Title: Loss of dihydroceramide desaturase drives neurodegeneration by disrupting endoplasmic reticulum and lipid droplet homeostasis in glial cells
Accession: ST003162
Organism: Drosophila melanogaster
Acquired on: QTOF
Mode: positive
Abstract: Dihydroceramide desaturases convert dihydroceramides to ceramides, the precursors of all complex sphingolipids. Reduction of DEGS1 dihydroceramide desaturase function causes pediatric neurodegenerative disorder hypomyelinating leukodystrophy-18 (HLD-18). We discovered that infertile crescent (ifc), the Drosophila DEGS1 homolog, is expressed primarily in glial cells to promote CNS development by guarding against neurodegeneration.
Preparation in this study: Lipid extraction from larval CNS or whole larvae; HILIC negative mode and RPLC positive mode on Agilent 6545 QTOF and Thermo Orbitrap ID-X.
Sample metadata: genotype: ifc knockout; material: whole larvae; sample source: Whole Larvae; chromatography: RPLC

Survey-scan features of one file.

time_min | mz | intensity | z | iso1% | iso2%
11.32 | 744.452 | 1.2e3 | - | - | -
11.37 | 549.417 | 2.2e3 | 2 | 54 | -
11.39 | 264.899 | 1.8e3 | - | - | -
11.44 | 1089.891 | 1.5e3 | - | - | -
11.44 | 1089.639 | 1.3e3 | 2 | 90 | -
11.45 | 336.326 | 7.1e3 | 1 | 24 | -
11.45 | 118.150 | 1.3e3 | - | - | -
11.47 | 439.213 | 1.3e3 | - | - | -
11.49 | 527.405 | 1.7e3 | 2 | 59 | -
11.49 | 266.244 | 1.3e3 | - | - | -
11.50 | 648.460 | 7.9e3 | 1 | 35 | 11
11.50 | 635.991 | 1.3e3 | - | - | -
11.52 | 453.229 | 1.4e3 | - | - | -
11.53 | 649.123 | 1.3e3 | - | - | -
11.54 | 655.205 | 2.3e3 | 1 | 51 | 50
11.54 | 369.257 | 2.2e3 | - | - | -
11.54 | 633.151 | 1.3e3 | - | - | -
11.55 | 371.101 | 1.6e3 | - | - | -
11.55 | 227.207 | 1.3e3 | - | - | -
11.55 | 239.225 | 7.1e3 | - | - | -
11.55 | 635.490 | 1.8e3 | 1 | 31 | -
11.55 | 701.619 | 1.3e3 | - | - | -
11.56 | 241.222 | 2.7e3 | - | - | -
11.57 | 355.242 | 1.5e3 | - | - | -
11.58 | 369.428 | 1.5e3 | - | - | -
11.58 | 236.903 | 1.4e3 | - | - | -
11.63 | 458.421 | 2.5e3 | 1 | 38 | -
11.65 | 681.650 | 1.2e3 | - | - | -
11.68 | 401.342 | 2.4e3 | 1 | 42 | -
11.78 | 368.425 | 3.8e3 | - | - | -
11.80 | 136.112 | 2.3e3 | - | - | -
11.81 | 264.899 | 1.9e3 | - | - | -
11.81 | 336.325 | 1.4e3 | - | - | -
11.82 | 484.436 | 6.8e3 | 1 | 33 | -
11.84 | 579.449 | 2.0e3 | - | - | -
11.86 | 391.285 | 5.8e3 | - | - | -
11.86 | 478.389 | 3.5e3 | 1 | 37 | -
11.86 | 149.023 | 2.8e3 | - | - | -
11.86 | 664.511 | 2.1e3 | 2 | 71 | -
11.86 | 395.333 | 1.8e3 | - | - | -
11.86 | 288.918 | 1.8e3 | - | - | -
11.86 | 585.430 | 1.3e3 | 1 | 51 | -
11.87 | 413.266 | 4.8e3 | 1 | 35 | -
11.87 | 492.405 | 4.7e3 | 1 | 37 | -
11.87 | 101.115 | 1.7e3 | - | - | -
11.89 | 392.288 | 2.1e3 | - | - | -
11.89 | 429.241 | 1.5e3 | - | - | -
11.95 | 636.460 | 3.7e3 | 1 | 62 | -
11.98 | 606.412 | 1.4e3 | - | - | -
11.99 | 84.081 | 1.2e3 | - | - | -
12.00 | 167.154 | 1.3e3 | - | - | -
12.07 | 240.229 | 1.4e3 | - | - | -
12.08 | 225.209 | 3.4e3 | - | - | -
12.08 | 127.073 | 2.0e3 | - | - | -
12.08 | 118.123 | 2.1e3 | - | - | -
12.09 | 567.380 | 2.6e3 | 1 | 44 | -
12.11 | 393.297 | 2.4e3 | - | - | -
12.11 | 472.436 | 1.4e3 | - | - | -
12.12 | 371.316 | 2.6e3 | - | - | -
12.13 | 694.033 | 1.9e3 | - | - | -
12.15 | 152.107 | 1.6e3 | - | - | -
12.18 | 458.420 | 1.5e3 | 1 | 44 | -
12.21 | 693.531 | 2.4e3 | - | - | -
12.22 | 1100.643 | 1.4e3 | - | - | -
12.23 | 1094.394 | 3.2e3 | - | - | -
12.23 | 876.319 | 2.0e3 | - | - | -
12.23 | 606.412 | 1.5e3 | - | - | -
12.24 | 1459.523 | 1.4e3 | - | - | -
12.25 | 1100.141 | 1.4e3 | - | - | -
12.26 | 1094.896 | 8.4e3 | 2 | 70 | -
12.26 | 1094.646 | 6.2e3 | 2 | 129 | -
12.26 | 955.591 | 1.3e3 | 1 | 59 | -
12.27 | 493.422 | 1.6e3 | 1 | 46 | -
12.27 | 971.564 | 1.5e3 | 1 | 75 | -
12.27 | 950.635 | 1.4e3 | 1 | 57 | -
12.28 | 1100.392 | 1.6e3 | - | - | -
12.28 | 696.457 | 1.6e3 | 1 | 44 | -
12.28 | 876.120 | 2.0e3 | - | - | -
12.28 | 875.918 | 1.9e3 | - | - | -
12.28 | 274.156 | 1.5e3 | - | - | -
12.29 | 52.005 | 1.5e3 | - | - | -
12.33 | 876.524 | 1.8e3 | - | - | -
12.40 | 662.476 | 4.0e3 | - | - | -
12.40 | 317.241 | 3.4e3 | - | - | -
12.42 | 722.552 | 1.9e3 | 2 | 90 | -
12.44 | 663.478 | 1.6e3 | - | - | -
12.46 | 568.427 | 7.3e3 | - | - | -
12.47 | 569.432 | 4.6e3 | - | - | -
12.47 | 540.428 | 3.4e3 | 1 | 36 | -
12.47 | 111.091 | 2.2e3 | - | - | -
12.47 | 303.226 | 1.6e3 | - | - | -
12.47 | 142.118 | 1.5e3 | - | - | -
12.47 | 538.145 | 1.4e3 | - | - | -
12.47 | 570.444 | 1.4e3 | - | - | -
12.50 | 632.429 | 1.2e3 | - | - | -
12.52 | 696.457 | 2.4e3 | 1 | 39 | -
12.54 | 873.489 | 2.7e3 | 1 | 53 | -
12.55 | 519.440 | 1.5e3 | - | - | -
12.56 | 113.081 | 2.6e3 | - | - | -
12.62 | 123.090 | 2.1e3 | - | - | -
12.64 | 665.347 | 7.1e3 | 1 | 33 | -
12.64 | 679.363 | 6.7e3 | 1 | 56 | 16
12.64 | 659.266 | 6.6e3 | 1 | 43 | 17
12.64 | 694.400 | 4.8e3 | 1 | 39 | -
12.64 | 90.119 | 1.4e3 | - | - | -
12.66 | 662.475 | 5.4e3 | - | - | -
12.66 | 288.919 | 1.8e3 | - | - | -
12.67 | 751.573 | 1.9e3 | 2 | 82 | -
12.69 | 551.425 | 3.5e3 | 1 | 43 | -
12.69 | 663.478 | 2.5e3 | - | - | -
12.71 | 142.159 | 1.8e3 | - | - | -
12.73 | 632.428 | 2.2e3 | 1 | 36 | -
12.76 | 700.491 | 4.1e3 | 1 | 37 | -
12.78 | 822.512 | 2.5e3 | 1 | 41 | -
12.78 | 545.456 | 2.5e3 | 1 | 42 | -
12.78 | 805.486 | 2.0e3 | - | - | -
12.78 | 827.468 | 1.7e3 | 1 | 57 | -
12.86 | 672.457 | 5.6e3 | 1 | 44 | -
12.86 | 720.519 | 1.7e3 | - | - | -
12.86 | 726.508 | 2.4e3 | - | - | -
12.88 | 138.092 | 2.9e3 | - | - | -
12.93 | 899.504 | 2.3e3 | 1 | 50 | -
12.93 | 780.594 | 1.8e3 | - | - | -
12.94 | 160.181 | 2.7e3 | - | - | -
12.95 | 363.232 | 1.3e3 | - | - | -
12.97 | 781.096 | 1.4e3 | 2 | 63 | -
12.99 | 632.428 | 1.4e3 | - | - | -
13.02 | 274.156 | 1.4e3 | - | - | -
13.03 | 164.922 | 1.6e3 | - | - | -
13.04 | 456.347 | 1.6e3 | - | - | -
13.05 | 853.483 | 5.9e3 | 1 | 51 | -
13.05 | 875.465 | 2.4e3 | 1 | 45 | -
13.06 | 571.471 | 7.2e3 | 1 | 45 | 8
13.06 | 831.501 | 5.6e3 | 1 | 50 | 20
13.06 | 726.506 | 3.9e3 | - | - | -
13.06 | 186.222 | 2.2e3 | - | - | -
13.06 | 321.315 | 2.2e3 | - | - | -
13.08 | 727.509 | 1.7e3 | - | - | -
13.08 | 361.327 | 1.5e3 | - | - | -
13.09 | 382.379 | 1.6e3 | - | - | -
13.09 | 376.299 | 1.3e3 | - | - | -
13.10 | 59.060 | 1.5e3 | - | - | -
13.11 | 360.324 | 4.6e3 | - | - | -
13.12 | 360.362 | 1.6e3 | - | - | -
13.16 | 766.460 | 1.3e3 | - | - | -
13.25 | 521.440 | 1.4e3 | - | - | -
13.28 | 64.006 | 1.5e3 | - | - | -
13.29 | 139.123 | 2.8e3 | - | - | -
13.29 | 131.163 | 2.6e3 | - | - | -
13.29 | 729.224 | 2.0e3 | 1 | 70 | -
13.30 | 630.411 | 1.6e3 | - | - | -
13.30 | 925.520 | 1.3e3 | - | - | -
13.33 | 608.428 | 8.2e3 | 1 | 37 | 11
13.36 | 457.272 | 2.0e3 | - | - | -
13.37 | 688.492 | 2.4e3 | 1 | 51 | -
13.40 | 879.499 | 1.8e3 | 1 | 50 | -
13.41 | 874.543 | 3.1e3 | 1 | 46 | 26
13.41 | 857.517 | 1.3e3 | 1 | 73 | -
13.42 | 664.493 | 2.6e3 | 1 | 45 | -
13.42 | 597.489 | 1.5e3 | 1 | 53 | -
13.43 | 140.143 | 1.4e3 | - | - | -
13.44 | 955.569 | 4.3e3 | 1 | 63 | 31
13.44 | 934.640 | 3.1e3 | 1 | 63 | 22
13.44 | 477.366 | 1.3e3 | - | - | -
13.45 | 939.595 | 2.9e3 | 1 | 59 | 21
13.45 | 961.650 | 1.2e3 | - | - | -
13.45 | 1001.411 | 1.2e3 | - | - | -
13.46 | 781.486 | 8.5e3 | 1 | 46 | 18
13.46 | 798.512 | 6.1e3 | 1 | 51 | -
13.48 | 825.450 | 3.6e3 | 1 | 47 | -
13.48 | 784.932 | 1.5e3 | 2 | 83 | -
13.49 | 642.437 | 1.6e3 | 1 | 51 | -
13.49 | 736.488 | 1.6e3 | 1 | 51 | -
13.50 | 714.506 | 6.4e3 | 1 | 42 | -
13.51 | 760.512 | 1.6e3 | 1 | 48 | -
13.54 | 783.450 | 1.9e3 | 1 | 57 | -
13.55 | 896.417 | 1.3e3 | - | - | -
13.55 | 714.447 | 7.2e3 | 1 | 45 | 20
13.55 | 766.461 | 5.0e3 | 1 | 52 | 21
13.55 | 792.476 | 3.9e3 | 1 | 50 | 15
13.55 | 734.545 | 3.8e3 | 1 | 57 | -
13.55 | 809.465 | 1.5e3 | - | - | -
13.55 | 874.437 | 1.4e3 | 1 | 62 | -
13.56 | 740.463 | 5.9e3 | 1 | 43 | 21
13.56 | 834.448 | 1.9e3 | 1 | 46 | -
13.57 | 779.541 | 1.7e3 | - | - | -
13.57 | 782.444 | 1.4e3 | - | - | -
13.59 | 778.537 | 3.1e3 | - | - | -
13.59 | 800.520 | 1.4e3 | - | - | -
13.64 | 441.298 | 7.5e3 | 1 | 31 | 11
13.64 | 706.466 | 3.2e3 | 1 | 49 | -
13.64 | 463.352 | 1.5e3 | - | - | -
13.64 | 477.357 | 5.1e3 | - | - | -
13.66 | 131.112 | 3.0e3 | - | - | -
13.67 | 146.165 | 2.5e3 | - | - | -
13.68 | 84.960 | 3.7e3 | - | - | -
13.69 | 478.387 | 1.8e3 | - | - | -
13.69 | 608.484 | 1.6e3 | - | - | -
13.69 | 629.464 | 1.6e3 | - | - | -
13.69 | 1049.409 | 1.5e3 | 1 | 55 | -
13.70 | 1005.445 | 1.6e3 | 1 | 62 | -
13.70 | 908.621 | 1.6e3 | 1 | 68 | -
13.71 | 851.465 | 8.5e3 | 1 | 50 | 15
13.71 | 919.453 | 2.1e3 | 1 | 44 | -
13.72 | 762.504 | 5.7e3 | 1 | 50 | 15
13.72 | 607.481 | 5.1e3 | - | - | -
13.72 | 845.454 | 3.5e3 | 1 | 56 | 23
13.73 | 1027.428 | 2.0e3 | 1 | 47 | -
13.73 | 657.429 | 1.5e3 | - | - | -
13.74 | 149.023 | 2.8e3 | - | - | -
13.74 | 512.467 | 1.5e3 | - | - | -
13.75 | 656.426 | 3.6e3 | - | - | -
13.77 | 760.561 | 8.0e3 | 1 | 47 | 16
13.77 | 860.463 | 3.7e3 | - | - | -
13.77 | 782.447 | 2.1e3 | 1 | 55 | 43
13.77 | 900.452 | 1.9e3 | - | - | -
13.78 | 809.466 | 2.8e3 | 1 | 47 | -
13.79 | 831.607 | 2.0e3 | 1 | 58 | -
13.79 | 922.433 | 1.3e3 | 1 | 46 | -
13.80 | 861.466 | 2.0e3 | - | - | -
13.80 | 706.517 | 1.7e3 | - | - | -
13.86 | 732.481 | 8.7e3 | 1 | 42 | 12
13.86 | 506.420 | 3.7e3 | - | - | -
13.86 | 210.111 | 1.4e3 | - | - | -
13.87 | 754.463 | 2.6e3 | 1 | 44 | -
13.89 | 607.481 | 1.8e3 | - | - | -
13.89 | 803.468 | 1.3e3 | - | - | -
13.89 | 228.196 | 1.3e3 | - | - | -
13.90 | 520.436 | 4.8e3 | - | - | -
13.90 | 781.482 | 1.5e3 | 1 | 46 | -
13.91 | 521.454 | 6.3e3 | 1 | 35 | -
13.92 | 710.496 | 2.6e3 | 1 | 61 | -
13.92 | 715.453 | 2.2e3 | 1 | 43 | -
13.92 | 489.398 | 1.6e3 | - | - | -
13.93 | 507.424 | 1.5e3 | - | - | -
13.94 | 478.423 | 6.2e3 | 1 | 31 | -
13.94 | 456.441 | 5.8e3 | 1 | 34 | -
13.94 | 780.476 | 2.3e3 | - | - | -
13.94 | 748.559 | 1.5e3 | 1 | 57 | -
13.95 | 493.350 | 2.5e3 | - | - | -
13.95 | 276.196 | 1.5e3 | - | - | -
13.96 | 123.092 | 1.6e3 | - | - | -
13.98 | 678.408 | 1.3e3 | - | - | -
14.00 | 660.460 | 7.0e3 | 1 | 41 | -
14.00 | 818.491 | 2.7e3 | 1 | 52 | -
14.00 | 682.442 | 2.0e3 | - | - | -
14.01 | 766.478 | 3.9e3 | - | - | -
14.01 | 493.418 | 1.2e3 | - | - | -
14.02 | 656.425 | 4.3e3 | 1 | 42 | -
14.02 | 463.374 | 2.2e3 | - | - | -
14.03 | 945.467 | 1.7e3 | 1 | 54 | -
14.03 | 582.544 | 1.5e3 | - | - | -
14.03 | 582.509 | 1.2e3 | - | - | -
14.04 | 595.412 | 2.7e3 | 1 | 55 | -
14.04 | 464.376 | 1.4e3 | - | - | -
14.05 | 877.481 | 7.6e3 | 1 | 50 | 16
14.05 | 488.395 | 4.2e3 | - | - | -
14.05 | 283.227 | 2.7e3 | - | - | -
14.05 | 786.577 | 2.5e3 | 1 | 53 | -
14.05 | 871.470 | 2.4e3 | 1 | 60 | -
14.05 | 1053.443 | 1.9e3 | 1 | 54 | -
14.06 | 123.087 | 1.6e3 | - | - | -
14.06 | 255.196 | 1.2e3 | - | - | -
14.07 | 934.637 | 1.9e3 | - | - | -
14.07 | 788.516 | 1.4e3 | - | - | -
14.08 | 766.535 | 3.0e3 | 1 | 66 | -
14.10 | 521.440 | 1.7e3 | - | - | -
14.11 | 731.532 | 3.4e3 | 1 | 28 | -
14.11 | 123.090 | 2.2e3 | - | - | -
14.11 | 668.507 | 1.6e3 | - | - | -
14.11 | 478.389 | 1.6e3 | - | - | -
14.11 | 622.443 | 1.5e3 | 1 | 52 | -
14.12 | 767.481 | 2.0e3 | - | - | -
14.13 | 820.605 | 1.4e3 | - | - | -
14.13 | 719.486 | 2.8e3 | 1 | 56 | -
14.14 | 763.448 | 3.4e3 | 1 | 33 | -
14.15 | 741.467 | 6.2e3 | 1 | 49 | 13
14.20 | 661.463 | 3.8e3 | 1 | 26 | -
14.20 | 543.365 | 1.6e3 | - | - | -
14.20 | 535.471 | 1.4e3 | - | - | -
14.20 | 802.460 | 1.3e3 | 1 | 55 | -
14.21 | 758.497 | 8.4e3 | 1 | 57 | 17
14.21 | 780.478 | 3.1e3 | 1 | 49 | -
14.22 | 682.442 | 2.8e3 | 1 | 38 | -
14.23 | 660.460 | 8.7e3 | - | - | -
14.23 | 415.212 | 1.2e3 | - | - | -
14.23 | 226.952 | 1.6e3 | - | - | -
14.24 | 812.591 | 3.6e3 | 1 | 53 | 20
14.24 | 463.375 | 2.3e3 | 1 | 46 | -
14.25 | 792.494 | 7.7e3 | 1 | 49 | 23
14.25 | 844.507 | 4.6e3 | 1 | 56 | 17
14.25 | 912.494 | 2.0e3 | 1 | 53 | -
14.25 | 834.478 | 1.4e3 | 1 | 56 | 59
14.27 | 861.497 | 2.0e3 | - | - | -
14.27 | 801.552 | 1.9e3 | - | - | -
14.27 | 822.484 | 1.6e3 | - | - | -
14.28 | 498.416 | 4.9e3 | - | - | -
14.28 | 283.227 | 1.4e3 | - | - | -
14.28 | 80.948 | 1.4e3 | - | - | -
14.29 | 255.196 | 1.6e3 | - | - | -
14.30 | 850.543 | 7.0e3 | - | - | -
14.30 | 856.502 | 3.1e3 | - | - | -
14.30 | 499.419 | 1.9e3 | - | - | -
14.31 | 713.492 | 2.4e3 | 1 | 28 | -
14.32 | 833.517 | 5.8e3 | - | - | -
14.32 | 125.107 | 4.0e3 | - | - | -
14.33 | 612.164 | 2.4e3 | 1 | 55 | 59
14.33 | 691.510 | 7.3e3 | 1 | 32 | -
14.34 | 712.489 | 5.1e3 | - | - | -
14.34 | 463.355 | 1.3e3 | - | - | -
14.37 | 153.139 | 3.3e3 | - | - | -
14.37 | 648.460 | 2.3e3 | 1 | 57 | -
14.38 | 85.051 | 3.0e3 | - | - | -
14.40 | 90.977 | 2.3e3 | - | - | -
14.40 | 363.232 | 1.3e3 | - | - | -
14.42 | 92.012 | 1.3e3 | - | - | -
14.42 | 104.107 | 1.8e3 | - | - | -
14.42 | 561.487 | 1.4e3 | - | - | -
14.42 | 605.474 | 1.3e3 | - | - | -
14.43 | 88.087 | 3.3e3 | - | - | -
14.44 | 123.090 | 2.0e3 | - | - | -
14.44 | 730.439 | 1.4e3 | 1 | 51 | -
14.45 | 768.481 | 5.1e3 | 1 | 33 | -
14.45 | 716.463 | 4.6e3 | 1 | 44 | 19
14.45 | 708.458 | 3.2e3 | 1 | 50 | -
14.45 | 745.502 | 2.8e3 | 1 | 55 | 22
14.45 | 736.559 | 2.5e3 | 1 | 53 | -
14.46 | 491.371 | 5.9e3 | 1 | 32 | -
14.46 | 789.466 | 2.3e3 | 1 | 48 | -
14.46 | 836.464 | 1.9e3 | 1 | 38 | -
14.47 | 767.483 | 5.9e3 | - | - | -
14.47 | 507.345 | 2.6e3 | - | - | -
14.47 | 492.403 | 1.8e3 | - | - | -
14.49 | 304.300 | 2.1e3 | - | - | -
14.50 | 903.497 | 5.6e3 | - | - | -
14.50 | 512.503 | 2.6e3 | - | - | -
14.50 | 695.470 | 2.2e3 | 1 | 53 | -
14.50 | 897.484 | 1.6e3 | 1 | 50 | -
14.51 | 283.226 | 1.5e3 | - | - | -
14.52 | 545.362 | 7.3e3 | - | - | -
14.52 | 524.431 | 4.4e3 | 1 | 39 | -
14.52 | 451.412 | 1.7e3 | - | - | -
14.52 | 904.500 | 2.5e3 | - | - | -
14.54 | 546.367 | 2.6e3 | - | - | -
14.54 | 971.484 | 1.3e3 | - | - | -
14.57 | 533.361 | 1.5e3 | 1 | 45 | -
14.57 | 549.416 | 1.7e3 | - | - | -
14.58 | 517.386 | 2.8e3 | 1 | 30 | -
14.58 | 870.522 | 1.9e3 | 1 | 57 | -
14.59 | 547.361 | 1.4e3 | - | - | -
14.60 | 818.509 | 3.2e3 | 1 | 43 | 27
14.61 | 495.345 | 6.5e3 | 1 | 32 | 16
14.61 | 765.021 | 1.3e3 | 2 | 130 | -
14.62 | 764.521 | 3.6e3 | 1 | 48 | 18
14.62 | 930.469 | 2.1e3 | 1 | 46 | -
14.62 | 828.470 | 1.5e3 | - | - | -
14.63 | 439.378 | 6.2e3 | 1 | 43 | -
14.63 | 856.462 | 1.8e3 | - | - | -
14.63 | 847.457 | 1.4e3 | - | - | -
14.64 | 903.471 | 2.9e3 | - | - | -
14.64 | 824.472 | 2.6e3 | - | - | -
14.64 | 806.492 | 2.3e3 | 1 | 62 | -
14.65 | 257.211 | 4.9e3 | - | - | -
14.66 | 184.074 | 5.6e3 | - | - | -
14.66 | 1086.751 | 2.2e3 | 2 | 66 | -
14.66 | 1075.254 | 1.7e3 | - | - | -
14.66 | 1498.507 | 1.7e3 | - | - | -
14.66 | 749.503 | 1.5e3 | 2 | 79 | -
14.66 | 756.458 | 1.4e3 | - | - | -
14.67 | 788.475 | 3.2e3 | - | - | -
14.67 | 825.476 | 2.5e3 | 2 | 62 | -
14.67 | 1220.895 | 1.7e3 | 2 | 93 | -
14.67 | 1109.246 | 1.7e3 | 2 | 110 | -
14.67 | 1445.495 | 1.6e3 | 2 | 129 | -
14.67 | 1146.249 | 1.5e3 | 2 | 137 | -
14.67 | 1446.998 | 1.4e3 | - | - | -
14.67 | 783.495 | 1.3e3 | - | - | -
14.67 | 1416.005 | 3.5e3 | 1 | 85 | 40
14.67 | 723.497 | 2.8e3 | 2 | 99 | -
14.67 | 1437.991 | 2.4e3 | 1 | 102 | 44
14.67 | 757.487 | 1.9e3 | 2 | 95 | -
14.67 | 1107.743 | 1.8e3 | 2 | 113 | -
14.67 | 1121.253 | 1.8e3 | 2 | 77 | -
14.67 | 371.739 | 1.7e3 | - | - | -
14.67 | 1473.007 | 1.3e3 | - | - | -
14.68 | 1067.271 | 4.4e3 | 2 | 149 | -
14.68 | 1419.021 | 3.4e3 | 2 | 164 | -
14.68 | 772.498 | 2.4e3 | 1 | 55 | -
14.68 | 1101.259 | 2.3e3 | 2 | 112 | -
14.68 | 1434.504 | 2.0e3 | 2 | 110 | -
14.68 | 746.491 | 1.5e3 | - | - | -
14.68 | 1102.762 | 1.5e3 | - | - | -
14.68 | 1076.259 | 1.4e3 | - | - | -
14.68 | 1138.233 | 1.3e3 | 2 | 82 | -
14.68 | 1086.250 | 1.3e3 | - | - | -
14.69 | 735.480 | 4.4e3 | 1 | 27 | -
14.69 | 1112.256 | 3.5e3 | 2 | 114 | -
14.69 | 717.018 | 3.1e3 | - | - | -
14.69 | 1075.755 | 2.4e3 | - | - | -
14.69 | 1147.251 | 2.0e3 | - | - | -
